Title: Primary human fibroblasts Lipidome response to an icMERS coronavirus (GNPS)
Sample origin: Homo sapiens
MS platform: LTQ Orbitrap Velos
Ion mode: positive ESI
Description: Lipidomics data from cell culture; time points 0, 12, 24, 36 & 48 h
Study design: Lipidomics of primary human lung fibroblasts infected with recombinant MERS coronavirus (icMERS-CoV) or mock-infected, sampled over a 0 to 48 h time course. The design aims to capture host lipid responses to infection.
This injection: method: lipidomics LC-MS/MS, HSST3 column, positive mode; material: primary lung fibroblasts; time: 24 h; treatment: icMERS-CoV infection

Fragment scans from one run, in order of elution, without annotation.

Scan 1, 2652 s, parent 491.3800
473.4742 : 100
431.4191 : 32
445.4250 : 10
433.4187 : 10
474.5103 : 9
417.3533 : 9
403.4747 : 8
455.4769 : 7
459.3609 : 6
123.1429 : 6
446.4172 : 5
434.5248 : 5
447.5203 : 4
391.4259 : 4
407.3216 : 4
323.3519 : 3
449.4206 : 3
419.4190 : 3
347.3450 : 3
415.4615 : 3
361.3315 : 3
402.8393 : 3
109.0885 : 3
482.7826 : 3
435.4431 : 3
337.3285 : 3
341.1670 : 2
365.3437 : 2

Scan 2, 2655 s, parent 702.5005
184.0736 : 100
685.6314 : 24
684.6597 : 17
184.8550 : 8
653.6598 : 8
503.4119 : 6
643.5534 : 6
644.5870 : 5
667.4952 : 5
540.7319 : 4
683.7159 : 4
658.5012 : 3
610.7050 : 3
628.6700 : 3
645.4585 : 2
604.8803 : 2
601.5901 : 2
579.5447 : 2
574.8162 : 2
608.3533 : 2
395.4207 : 2
614.8791 : 2
653.0108 : 2
629.6981 : 2
448.5452 : 2
612.5066 : 2
410.0262 : 2
377.4295 : 2

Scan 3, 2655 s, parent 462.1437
184.1690 : 100
123.1167 : 74
95.0856 : 66
444.3827 : 46
359.0276 : 44
300.3263 : 42
111.0804 : 37
345.6937 : 33
352.2613 : 32
284.7325 : 32
175.8089 : 32
109.1003 : 31
99.8666 : 31
276.3195 : 31
213.2020 : 30
97.1181 : 29
285.7086 : 29
92.0179 : 26

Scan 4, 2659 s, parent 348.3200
331.1384 : 100
330.2706 : 97
313.1916 : 34
288.2062 : 17
163.8736 : 17
304.0896 : 17
222.1626 : 15
278.0005 : 15
332.1611 : 14
307.2068 : 13
169.1108 : 12
303.0266 : 12
177.0092 : 11
292.0580 : 10
290.1539 : 10
305.3626 : 9
299.2498 : 9
312.2424 : 9
153.1354 : 8
234.2264 : 8
187.0867 : 8
112.9273 : 8
263.0195 : 7
286.9274 : 7
279.2418 : 7
314.0626 : 6
239.1250 : 6
246.3097 : 6

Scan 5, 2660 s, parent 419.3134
275.1831 : 100
401.4305 : 63
127.1037 : 50
293.3296 : 27
149.0582 : 18
402.3560 : 13
361.4225 : 11
289.1800 : 6
335.3540 : 6
363.3440 : 5
141.0746 : 5
373.4098 : 4
261.1851 : 4
345.2247 : 4
383.2719 : 4
271.3103 : 3
279.3088 : 2
377.2418 : 2
307.3304 : 2
151.0926 : 2
233.2186 : 2
331.3191 : 2
347.4058 : 2
384.3398 : 2
271.9861 : 2
359.3726 : 2
302.9818 : 2
137.1475 : 2

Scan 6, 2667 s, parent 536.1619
299.0621 : 100
281.0515 : 58
149.0450 : 48
415.0370 : 45
344.9767 : 21
167.0556 : 16
359.0290 : 16
221.0843 : 10
223.0636 : 10
341.0182 : 8
239.0951 : 7
326.9661 : 4
225.0428 : 4
503.1066 : 3
355.0705 : 2
147.0656 : 2
297.0820 : 2
283.0305 : 1
399.0039 : 1

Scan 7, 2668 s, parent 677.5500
184.0735 : 100
185.0771 : 29
186.0778 : 13
124.9999 : 1
621.3700 : 1

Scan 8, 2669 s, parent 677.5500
184.0391 : 100
185.0105 : 37
659.6276 : 25
186.0056 : 13
555.5248 : 8
621.4722 : 8
677.5503 : 7
660.5840 : 2
617.5874 : 2
619.3749 : 2
565.2424 : 1
668.4683 : 1

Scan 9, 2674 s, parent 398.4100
380.3622 : 100
381.4213 : 67
299.1175 : 49
352.4198 : 24
338.3855 : 17
368.4016 : 14
342.3690 : 8
255.2406 : 8
339.3230 : 7
353.3276 : 6
323.2505 : 5
366.4175 : 5
267.2032 : 5
370.4329 : 5
193.2317 : 4
311.2320 : 4
356.3691 : 4
249.1373 : 3
341.2036 : 3
357.2189 : 3
363.3341 : 3
269.2807 : 3
281.2310 : 3
268.2716 : 3
362.3102 : 3
324.3532 : 3
272.3313 : 3
111.1397 : 2

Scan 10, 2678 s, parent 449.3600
431.4723 : 100
141.1494 : 42
309.2087 : 40
142.1280 : 33
290.2603 : 33
291.1625 : 31
308.2437 : 30
391.3935 : 20
85.0897 : 14
289.0779 : 13
413.4034 : 9
307.2427 : 9
389.4638 : 9
123.1137 : 9
143.1100 : 9
151.1156 : 8
86.0483 : 7
430.5199 : 7
149.0414 : 7
193.2097 : 6
165.1894 : 6
433.3123 : 5
375.3050 : 4
403.4117 : 4
405.3824 : 4
295.3014 : 4
393.4307 : 3
407.4630 : 3

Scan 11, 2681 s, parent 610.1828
355.0704 : 100
285.0100 : 29
221.0845 : 25
299.0621 : 22
239.0951 : 17
149.0451 : 16
281.0515 : 11
415.0370 : 10
400.9853 : 9
418.9960 : 8
167.0556 : 5
344.9770 : 5
266.9995 : 3
225.0429 : 3
489.0562 : 2
373.0820 : 2
359.0299 : 1
326.9660 : 1
268.9791 : 1
339.0396 : 1

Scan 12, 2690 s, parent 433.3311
98.9843 : 100
210.9500 : 19
149.0233 : 16
208.9531 : 16
109.1015 : 5
123.1167 : 4
118.1228 : 3
111.1168 : 2
320.9205 : 2
95.0854 : 2
181.0865 : 2
121.1008 : 2
137.1318 : 2
212.9462 : 2
363.0228 : 2
165.1644 : 1
316.3435 : 1
119.1258 : 1
322.9174 : 1
135.1168 : 1
97.1017 : 1
100.9886 : 1
191.1790 : 1
321.2768 : 1
163.1482 : 1

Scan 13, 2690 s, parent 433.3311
289.1705 : 100
275.1066 : 99
321.0023 : 78
322.9841 : 55
141.0856 : 47
415.4221 : 45
127.1431 : 41
149.0142 : 33
85.0845 : 16
307.2812 : 15
293.3619 : 12
99.0679 : 11
319.0027 : 11
416.3348 : 9
209.0975 : 6
211.0937 : 6
181.1797 : 6
375.4143 : 6
322.0582 : 6
287.9461 : 5
359.4080 : 5
345.2429 : 4
373.2243 : 3
167.0642 : 3
377.4378 : 3
219.1860 : 3
323.9958 : 2
320.2035 : 2

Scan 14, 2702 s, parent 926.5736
776.5223 : 100
908.9064 : 55
841.6608 : 46
287.1050 : 33
910.5166 : 30
866.5907 : 26
868.6216 : 24
896.5541 : 23
902.2578 : 21
877.6971 : 21
894.7483 : 21
709.5469 : 20
909.7065 : 19
828.2021 : 19
899.2552 : 19
727.1375 : 18
547.3682 : 17
644.8174 : 16
890.6534 : 15
891.7168 : 15
773.4757 : 14
676.5878 : 14
863.8732 : 14
842.5785 : 13
624.4427 : 13
649.7233 : 13
762.7097 : 13
804.5808 : 13

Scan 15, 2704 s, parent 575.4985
463.4201 : 100
421.4395 : 39
351.3076 : 22
265.2356 : 21
237.1929 : 19
557.5527 : 19
319.3088 : 16
263.1956 : 10
501.4940 : 9
339.4064 : 9
560.6580 : 8
135.0687 : 7
464.4400 : 7
558.4837 : 6
321.3155 : 6
517.5733 : 6
247.2980 : 5
503.4853 : 5
219.1837 : 5
149.1592 : 5
239.2676 : 4
515.4728 : 4
519.4421 : 4
309.3003 : 4
293.3481 : 3
245.2552 : 3
163.1624 : 3
137.0903 : 3

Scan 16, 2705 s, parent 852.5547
765.5693 : 100
834.8195 : 41
184.0592 : 35
667.6562 : 18
835.7128 : 10
818.4883 : 10
767.4803 : 7
793.6650 : 6
792.8405 : 6
808.6703 : 6
478.4236 : 5
776.6702 : 5
724.1639 : 5
816.7151 : 4
766.6635 : 4
722.4470 : 4
510.5988 : 4
820.8362 : 3
495.5982 : 3
255.2115 : 3
834.1478 : 3
698.6860 : 3
325.2415 : 3
597.6985 : 3
570.6843 : 3
720.9869 : 3
649.7108 : 3
477.3917 : 3

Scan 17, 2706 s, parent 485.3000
149.0597 : 100
109.1016 : 49
275.1593 : 35
167.0957 : 33
417.9513 : 33
307.0759 : 32
338.1000 : 32
109.8913 : 31
260.3177 : 31
208.0823 : 31
384.8541 : 30
200.8598 : 30
224.0084 : 30
380.0719 : 30
453.2541 : 29
122.8712 : 29
178.9538 : 28
235.1269 : 27
404.0667 : 26

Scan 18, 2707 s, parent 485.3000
467.5391 : 100
468.4539 : 65
466.7368 : 34
425.2234 : 28
427.4284 : 16
450.4933 : 11
428.4736 : 8
429.4430 : 7
359.3410 : 7
439.3962 : 6
426.2943 : 6
341.4009 : 6
355.3591 : 6
295.3078 : 5
397.4262 : 5
353.1703 : 5
476.4533 : 5
411.4052 : 5
354.0362 : 4
219.1386 : 4
255.2995 : 3
385.3880 : 3
257.3187 : 3
340.4068 : 3
453.4303 : 3
409.4317 : 3
448.5108 : 3
383.3085 : 3

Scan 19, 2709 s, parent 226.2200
167.0988 : 100
208.1212 : 61
166.0792 : 42
150.1706 : 30
86.0817 : 28
209.1100 : 21
141.1664 : 20
100.0999 : 12
184.1733 : 9
167.9948 : 8
123.1476 : 8
169.1391 : 6
155.1011 : 6
180.2026 : 3
121.9105 : 3
154.0927 : 3
128.1105 : 3
179.0787 : 2
152.0770 : 2
150.9874 : 2
138.0444 : 2
142.0342 : 2
113.1205 : 2
110.0891 : 2
136.0691 : 1
193.2039 : 1

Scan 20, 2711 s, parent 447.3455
289.1071 : 100
141.1117 : 89
307.2267 : 69
85.1090 : 18
99.0897 : 18
149.1200 : 3
167.1173 : 2
429.4703 : 1
431.2473 : 1
306.2573 : 1
290.1373 : 1

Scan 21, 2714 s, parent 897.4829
298.9932 : 100
343.1946 : 71
313.2738 : 59
897.4792 : 52
599.5035 : 20
399.2205 : 14
302.9645 : 11
280.9731 : 10
753.4382 : 9
449.1970 : 9
659.2502 : 8
361.2742 : 8
283.0192 : 7
611.2524 : 7
519.2018 : 6
479.1887 : 6
207.9980 : 5
431.1891 : 4
304.9646 : 4
585.2134 : 4
109.1013 : 4
567.2032 : 4
95.0858 : 4
641.2423 : 4
203.1794 : 3
593.2415 : 3
316.9940 : 3
655.4556 : 3

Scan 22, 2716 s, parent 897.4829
637.5579 : 100
298.9941 : 47
343.2462 : 22
479.2828 : 16
585.3663 : 14
655.5210 : 14
879.5909 : 11
567.2925 : 9
641.3300 : 7
313.2805 : 7
593.3656 : 6
599.6431 : 5
399.3358 : 5
735.6752 : 5
638.5337 : 4
753.5961 : 4
431.2367 : 4
880.6339 : 3
611.3782 : 3
299.7057 : 2
810.8225 : 2
837.7106 : 2
697.8656 : 2
344.1631 : 2
480.2460 : 2
615.5637 : 2
539.3853 : 2
659.4354 : 2

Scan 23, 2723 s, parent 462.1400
445.0442 : 100
443.4986 : 13
405.3654 : 3
446.0344 : 3
402.4769 : 3
406.4149 : 3
377.2091 : 2
434.4254 : 2
453.4578 : 2
427.3217 : 2
403.4740 : 2
432.1537 : 2
426.3892 : 2
137.0960 : 2
425.3698 : 1
349.2584 : 1
386.1883 : 1
420.4319 : 1
122.9670 : 1
418.4055 : 1
220.1231 : 1
282.2862 : 1
335.3205 : 1
401.3289 : 1

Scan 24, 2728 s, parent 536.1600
299.0619 : 100
281.0512 : 55
149.0450 : 48
415.0367 : 44
344.9765 : 20
167.0555 : 16
359.0287 : 16
223.0634 : 9
221.0843 : 9
341.0184 : 8
239.0949 : 6
225.0431 : 3
326.9650 : 3
147.0656 : 2
503.1070 : 2
355.0696 : 2
297.0817 : 1
283.0294 : 1

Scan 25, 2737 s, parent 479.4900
140.1376 : 100
461.4368 : 59
462.3737 : 16
419.3299 : 10
423.4217 : 6
443.5088 : 6
421.3523 : 6
449.4951 : 4
422.4956 : 4
123.0936 : 3
434.4524 : 3
141.1847 : 3
407.3957 : 2
404.4961 : 2
448.4645 : 2
347.4066 : 2
162.9585 : 2
379.3947 : 2
420.3592 : 2
153.1805 : 2
125.0795 : 2
463.1599 : 2
409.4721 : 1
365.3832 : 1
390.4301 : 1
165.1345 : 1
446.9088 : 1
377.4522 : 1

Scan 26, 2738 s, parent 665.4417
609.4786 : 100
607.4805 : 93
647.6111 : 77
605.4516 : 24
648.6495 : 23
541.5349 : 22
630.7006 : 22
646.7253 : 19
535.4433 : 18
608.5838 : 18
591.5696 : 14
547.7819 : 13
633.5349 : 12
479.4457 : 11
533.5122 : 11
493.5579 : 11
184.0439 : 9
577.4448 : 9
629.6759 : 8
443.4025 : 8
553.4803 : 8
341.3390 : 8
325.3484 : 8
563.5954 : 7
619.9100 : 6
295.2727 : 6
211.1822 : 6
540.5459 : 6

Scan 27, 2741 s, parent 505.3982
497.0203 : 100
255.1718 : 42
449.4343 : 30
417.2859 : 28
459.6769 : 23
489.1722 : 22
321.3168 : 19
285.1249 : 19
195.1336 : 19
388.7927 : 14
376.3876 : 13
469.8017 : 12
340.8925 : 11
346.3601 : 11
308.3636 : 10
267.1684 : 9
213.1545 : 8
473.4321 : 8
351.3790 : 8
390.0241 : 7
265.2897 : 7
381.3088 : 7
260.9673 : 7
416.0020 : 6
447.3426 : 6
402.7485 : 5
429.2808 : 5
386.3341 : 5

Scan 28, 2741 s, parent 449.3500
291.1719 : 100
290.2221 : 99
141.1089 : 73
142.1150 : 61
309.2364 : 42
289.1781 : 37
308.2086 : 30
99.1314 : 20
85.0798 : 18
307.3286 : 14
391.4488 : 13
432.2874 : 6
407.4523 : 5
123.1318 : 5
433.2531 : 4
405.4835 : 3
392.7662 : 3
389.4536 : 3
361.4091 : 3
151.1254 : 3
149.9689 : 3
149.1164 : 3
305.3747 : 2
263.2748 : 2
387.3705 : 2
337.3749 : 2
423.9535 : 2
393.4523 : 2

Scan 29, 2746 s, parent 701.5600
184.0076 : 100
642.5129 : 18
683.6784 : 18
641.5446 : 11
684.5013 : 2
643.5862 : 2
518.5884 : 2

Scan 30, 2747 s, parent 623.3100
606.2049 : 100
267.2332 : 42
321.9744 : 21
567.4272 : 13
604.7968 : 5
249.2314 : 3
563.5171 : 3
603.9879 : 2
511.3901 : 1
565.5475 : 1
549.6005 : 1
339.3203 : 1
577.6893 : 1

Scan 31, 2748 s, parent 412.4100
377.4386 : 100
395.4229 : 44
359.4159 : 12
167.1393 : 10
123.0858 : 8
301.1862 : 8
376.3090 : 4
125.1529 : 2
243.2300 : 2
255.3117 : 2
324.3578 : 2
149.1676 : 2
326.4044 : 1
340.4029 : 1
396.3610 : 1
283.2837 : 1
351.4039 : 1
267.3158 : 1
269.2675 : 1
339.3901 : 1
295.2779 : 1
195.2187 : 1

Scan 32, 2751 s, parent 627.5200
314.3420 : 100
627.5251 : 38
340.2934 : 10
95.0858 : 6
341.2959 : 6
339.2893 : 5
109.1014 : 3
119.0857 : 3
121.1011 : 2
135.1172 : 2
96.0891 : 2
105.0699 : 2
133.1014 : 2
91.0545 : 2
203.1793 : 2
107.0858 : 2
93.0698 : 2
204.1825 : 2
265.2526 : 1
266.2554 : 1
120.0891 : 1
131.0857 : 1
117.0702 : 1
97.1014 : 1
122.1049 : 1
136.1203 : 1
132.0890 : 1

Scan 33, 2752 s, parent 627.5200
314.3318 : 100
340.2895 : 76
341.2611 : 49
339.2679 : 38
609.6018 : 9
571.3231 : 6
270.1618 : 5
269.2985 : 3
203.1985 : 3
610.4897 : 3
344.3030 : 3
271.2413 : 3
394.4441 : 2
567.4937 : 2
204.1628 : 2
569.5203 : 2
315.3868 : 2
371.3817 : 2
265.2727 : 2
553.5453 : 2
342.1433 : 1
395.4056 : 1
202.1463 : 1
469.4576 : 1
345.2783 : 1
158.0976 : 1

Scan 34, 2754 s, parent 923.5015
298.9932 : 100
343.1945 : 67
339.2896 : 51
923.4960 : 37
625.5186 : 20
227.2007 : 13
475.2134 : 11
280.9729 : 11
321.2097 : 10
369.2094 : 10
457.2038 : 9
399.2206 : 9
479.1886 : 9
361.2741 : 7
659.2518 : 6
779.4539 : 6
95.0857 : 5
637.2693 : 5
313.2752 : 5
567.2044 : 5
545.2186 : 4
109.1014 : 4
119.0854 : 4
265.2540 : 4
339.2167 : 4
316.9944 : 3
105.0700 : 3
203.1800 : 3

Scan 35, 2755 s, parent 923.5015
663.5861 : 100
298.9769 : 51
343.2410 : 17
681.6945 : 14
619.4207 : 10
457.2577 : 8
479.3517 : 7
585.3016 : 7
339.3877 : 6
905.7102 : 6
567.3085 : 6
625.6812 : 5
641.3516 : 5
664.5016 : 4
369.2794 : 4
779.6696 : 4
399.2765 : 4
545.3972 : 4
637.4661 : 3
611.3842 : 2
761.6393 : 2
659.4031 : 2
505.3094 : 2
344.2370 : 2
593.3947 : 2
321.3113 : 1
361.3949 : 1
565.3726 : 1

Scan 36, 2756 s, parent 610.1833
355.0702 : 100
285.0098 : 39
221.0843 : 28
299.0619 : 25
149.0450 : 19
239.0949 : 18
281.0514 : 14
400.9851 : 12
415.0370 : 10
418.9958 : 9
184.0735 : 8
344.9767 : 6
167.0556 : 6
266.9991 : 4
104.1071 : 4
225.0430 : 3
497.2722 : 2
373.0809 : 2
489.0570 : 2
359.0286 : 2
185.0775 : 2
268.9785 : 2
339.0392 : 1
326.9658 : 1

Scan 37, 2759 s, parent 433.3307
98.9844 : 100
210.9503 : 21
208.9532 : 14
149.0597 : 5
109.1014 : 3
123.1169 : 3
149.0233 : 3
212.9473 : 2
97.1012 : 2
320.9196 : 2
137.1326 : 2
118.1232 : 2
111.1171 : 2
95.0857 : 2
121.1016 : 2
322.9172 : 2
316.3492 : 2
123.0805 : 1
135.1168 : 1
315.3442 : 1
179.1080 : 1

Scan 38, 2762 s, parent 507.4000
489.5050 : 100
461.5576 : 13
447.4391 : 11
471.5628 : 11
448.4484 : 11
490.3984 : 10
451.4710 : 5
499.4016 : 5
477.3565 : 4
449.4166 : 4
419.2489 : 4
225.1170 : 4
433.4503 : 3
253.1803 : 3
462.3893 : 2
443.4514 : 2
137.1626 : 2
475.5781 : 2
391.4695 : 2
431.4615 : 2
123.0498 : 2
361.0066 : 2
219.1780 : 2
267.2289 : 2
271.1924 : 2
321.4005 : 2
423.4256 : 1
285.2248 : 1

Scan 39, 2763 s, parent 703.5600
184.0280 : 100
185.0232 : 27
685.6582 : 17
186.0242 : 11
684.7472 : 3
686.5618 : 2
643.6162 : 1
645.6342 : 1
644.6084 : 1

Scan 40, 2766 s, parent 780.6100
255.2319 : 100
227.2007 : 97
184.0735 : 36
185.0772 : 6
186.0778 : 3
125.0000 : 2
95.0856 : 1
109.1013 : 1

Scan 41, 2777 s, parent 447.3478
289.2195 : 100
141.1273 : 64
307.2309 : 24
85.0898 : 14
99.1264 : 13
149.0859 : 3
290.0006 : 2

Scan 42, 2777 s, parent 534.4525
479.2322 : 100
423.1725 : 40
327.3921 : 40
109.1011 : 38
297.3217 : 36
95.0850 : 33
474.9419 : 29
274.2012 : 27
114.0600 : 26
227.2422 : 24

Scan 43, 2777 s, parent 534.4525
516.5756 : 100
517.5314 : 48
479.4155 : 30
502.5780 : 14
476.4585 : 13
474.5250 : 13
478.4709 : 11
447.4820 : 11
458.4211 : 7
499.4422 : 7
515.5051 : 6
449.4760 : 6
423.3018 : 6
343.2302 : 6
461.4776 : 5
506.5634 : 4
338.3065 : 4
473.3528 : 4
351.3759 : 4
481.3405 : 4
418.4909 : 4
460.4344 : 4
390.2894 : 3
489.4472 : 3
294.2270 : 3
393.3672 : 3
446.4185 : 3
360.7501 : 3

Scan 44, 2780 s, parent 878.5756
791.6554 : 100
860.7249 : 56
861.8304 : 33
845.0024 : 25
737.0459 : 22
679.5624 : 20
819.9337 : 20
639.7606 : 18
385.3685 : 15
846.8911 : 14
603.5532 : 14
818.9980 : 11
766.7245 : 11
287.0981 : 10
818.0470 : 10
826.3739 : 10
696.9116 : 9
281.3021 : 9
832.1672 : 9
793.8036 : 8
801.6816 : 8
520.5334 : 8
637.3636 : 8
840.8524 : 7
708.7457 : 7
848.3436 : 7
835.6674 : 7
463.3521 : 7

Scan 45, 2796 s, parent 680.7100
184.0733 : 100
185.0770 : 28
186.0776 : 13
124.9999 : 4
340.3556 : 1
341.3592 : 1
104.1069 : 1

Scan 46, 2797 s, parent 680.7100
341.3932 : 100
340.4020 : 97
184.0419 : 23
185.0507 : 6
663.6884 : 4
662.7304 : 4
556.5364 : 4
186.0999 : 3
669.2335 : 2
342.8310 : 1
622.7330 : 1

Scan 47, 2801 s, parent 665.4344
541.4785 : 100
647.4229 : 42
591.3591 : 30
146.9818 : 26
540.4766 : 24
535.2989 : 20
497.2445 : 17
553.3055 : 15
149.0596 : 8
184.0729 : 8
479.2349 : 6
609.3668 : 6
495.2663 : 4
501.4915 : 4
419.4012 : 4
207.1385 : 4
363.1757 : 3
533.4658 : 3
123.0417 : 2
439.2024 : 2
140.1660 : 2
106.8945 : 2
181.0838 : 2
465.6576 : 2
133.0862 : 2
161.0201 : 2
426.2070 : 2
488.4851 : 1

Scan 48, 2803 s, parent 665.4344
647.5198 : 100
609.4324 : 39
591.4482 : 12
541.6074 : 7
540.6566 : 6
648.2233 : 4
553.3901 : 3

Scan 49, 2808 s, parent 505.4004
487.4535 : 100
496.7511 : 15
445.3921 : 15
447.3926 : 9
449.4094 : 9
469.5648 : 9
459.6704 : 8
221.1895 : 8
407.2907 : 7
281.1126 : 7
355.9879 : 6
347.6757 : 6
296.1907 : 6
251.1800 : 6
179.1591 : 6
405.4680 : 6
455.3848 : 5
451.8123 : 5
277.2781 : 5
123.1125 : 5
389.2767 : 5
161.0845 : 5
282.0543 : 5
208.0974 : 4
195.1322 : 4
443.4237 : 4
433.3784 : 4
417.3147 : 3

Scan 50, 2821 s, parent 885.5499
625.6130 : 100
800.6401 : 45
282.9833 : 14
624.6418 : 13
867.6775 : 12
603.6373 : 6
623.6960 : 6
828.0345 : 5
853.7378 : 5
602.7540 : 5
811.6946 : 4
343.2846 : 4
284.1328 : 4
339.3929 : 3
868.6836 : 3
799.6538 : 3
265.2766 : 2
723.7620 : 2
626.8851 : 2
801.6285 : 2
731.7448 : 2
285.0916 : 2
826.9386 : 2
581.5319 : 2
798.7224 : 2
877.4199 : 2
809.5929 : 2
643.5576 : 2

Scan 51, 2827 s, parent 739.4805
680.5067 : 100
184.0132 : 24
556.5228 : 8
679.6425 : 7
681.3577 : 6
721.7046 : 5
185.0411 : 5
598.6495 : 4
503.4692 : 3
720.9548 : 2
608.7917 : 2
641.6885 : 2
665.4991 : 2
683.5496 : 2
707.6824 : 1
663.6150 : 1
615.6560 : 1
722.7128 : 1
